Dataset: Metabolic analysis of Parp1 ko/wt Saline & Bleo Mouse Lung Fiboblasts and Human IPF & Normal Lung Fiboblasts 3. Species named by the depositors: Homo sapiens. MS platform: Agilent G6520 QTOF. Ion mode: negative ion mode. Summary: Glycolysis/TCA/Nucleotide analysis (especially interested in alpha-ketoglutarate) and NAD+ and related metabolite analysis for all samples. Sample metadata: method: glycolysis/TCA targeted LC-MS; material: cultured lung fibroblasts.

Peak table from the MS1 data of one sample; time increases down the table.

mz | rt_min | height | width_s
345.008 | 32.70 | 5.5e2 | 30
271.082 | 32.71 | 9.1e2 | 6
196.903 | 32.71 | 5.6e2 | 16
449.094 | 32.71 | 5.6e2 | 8
711.475 | 32.71 | 5.4e2 | 17
469.943 | 32.73 | 5.7e2 | 13
129.092 | 32.75 | 9.8e2 | 11
325.013 | 32.75 | 9.4e2 | 9
225.079 | 32.75 | 9.3e2 | 32
271.158 | 32.75 | 6.3e2 | 16
112.985 | 32.75 | 6.1e2 | 22
286.104 | 32.75 | 5.6e2 | 18
187.099 | 32.76 | 5.1e2 | 6
293.179 | 32.78 | 6.2e2 | 18
303.230 | 32.78 | 5.5e2 | 28
176.988 | 32.80 | 1.1e3 | 19
130.087 | 32.80 | 8.4e2 | 11
271.085 | 32.80 | 7.4e2 | 14
181.007 | 32.80 | 6.0e2 | 12
209.069 | 32.81 | 8.2e2 | 17
423.089 | 32.81 | 7.4e2 | 22
272.884 | 32.81 | 6.7e2 | 4
593.975 | 32.81 | 6.2e2 | 30
329.090 | 32.81 | 6.0e2 | 8
481.962 | 32.81 | 5.4e2 | 24
724.594 | 32.81 | 5.4e2 | 7
347.009 | 32.83 | 8.0e2 | 12
725.500 | 32.83 | 6.6e2 | 10
984.989 | 32.83 | 5.3e2 | 11
388.125 | 32.83 | 5.1e2 | 26
305.016 | 32.85 | 9.6e2 | 15
435.081 | 32.85 | 7.8e2 | 38
209.066 | 32.85 | 7.2e2 | 11
195.030 | 32.85 | 6.9e2 | 23
265.145 | 32.86 | 8.0e2 | 12
92.927 | 32.86 | 7.1e2 | 7
197.807 | 32.88 | 6.0e2 | 21
135.000 | 32.88 | 5.3e2 | 8
347.090 | 32.90 | 6.6e2 | 14
417.073 | 32.91 | 9.1e2 | 72
269.247 | 32.91 | 6.9e2 | 13
312.911 | 32.91 | 5.2e2 | 9
286.100 | 32.93 | 9.1e2 | 22
316.062 | 32.93 | 8.2e2 | 56
449.103 | 32.93 | 5.0e2 | 13
258.923 | 32.96 | 8.5e2 | 12
724.990 | 32.96 | 5.4e2 | 48
1031.017 | 32.98 | 1.1e3 | 54
183.002 | 32.98 | 8.6e2 | 20
187.097 | 32.98 | 5.2e2 | 22
1080.003 | 32.98 | 5.0e2 | 17
725.515 | 33.00 | 8.1e2 | 49
113.022 | 33.00 | 6.3e2 | 10
265.148 | 33.01 | 7.4e2 | 16
723.487 | 33.01 | 5.2e2 | 15
171.104 | 33.03 | 1.1e3 | 8
92.928 | 33.03 | 7.5e2 | 14
180.998 | 33.03 | 6.3e2 | 14
712.486 | 33.03 | 5.3e2 | 46
329.095 | 33.03 | 5.2e2 | 12
199.170 | 33.05 | 7.0e2 | 9
112.984 | 33.05 | 7.0e2 | 27
312.904 | 33.05 | 5.5e2 | 15
209.067 | 33.06 | 8.2e2 | 29
435.077 | 33.08 | 8.1e2 | 8
151.049 | 33.08 | 7.8e2 | 3
211.068 | 33.08 | 7.4e2 | 10
298.996 | 33.08 | 6.2e2 | 8
242.177 | 33.08 | 6.0e2 | 16
192.956 | 33.11 | 6.2e2 | 8
271.083 | 33.13 | 7.2e2 | 12
196.904 | 33.13 | 5.9e2 | 36
158.080 | 33.13 | 5.4e2 | 8
325.015 | 33.14 | 7.9e2 | 10
134.998 | 33.16 | 5.9e2 | 35
1062.022 | 33.18 | 9.4e2 | 31
884.007 | 33.18 | 8.9e2 | 30
211.064 | 33.18 | 8.2e2 | 85
387.014 | 33.18 | 6.7e2 | 7
113.021 | 33.18 | 6.2e2 | 18
345.011 | 33.18 | 5.0e2 | 6
341.004 | 33.18 | 5.0e2 | 9
909.993 | 33.18 | 4.9e2 | 24
311.165 | 33.19 | 1.1e3 | 21
999.015 | 33.19 | 1.0e3 | 12
262.060 | 33.19 | 1.0e3 | 20
840.003 | 33.19 | 9.4e2 | 3
269.243 | 33.19 | 9.2e2 | 19
176.988 | 33.19 | 9.2e2 | 53
303.233 | 33.19 | 8.3e2 | 20
305.246 | 33.19 | 7.7e2 | 45
469.946 | 33.19 | 7.4e2 | 13
924.044 | 33.19 | 6.7e2 | 15
276.048 | 33.19 | 6.7e2 | 30
1006.981 | 33.19 | 6.5e2 | 14
1010.020 | 33.19 | 6.1e2 | 92
286.911 | 33.19 | 5.7e2 | 29
989.015 | 33.19 | 5.6e2 | 11
962.999 | 33.19 | 5.6e2 | 13
882.996 | 33.19 | 5.4e2 | 24
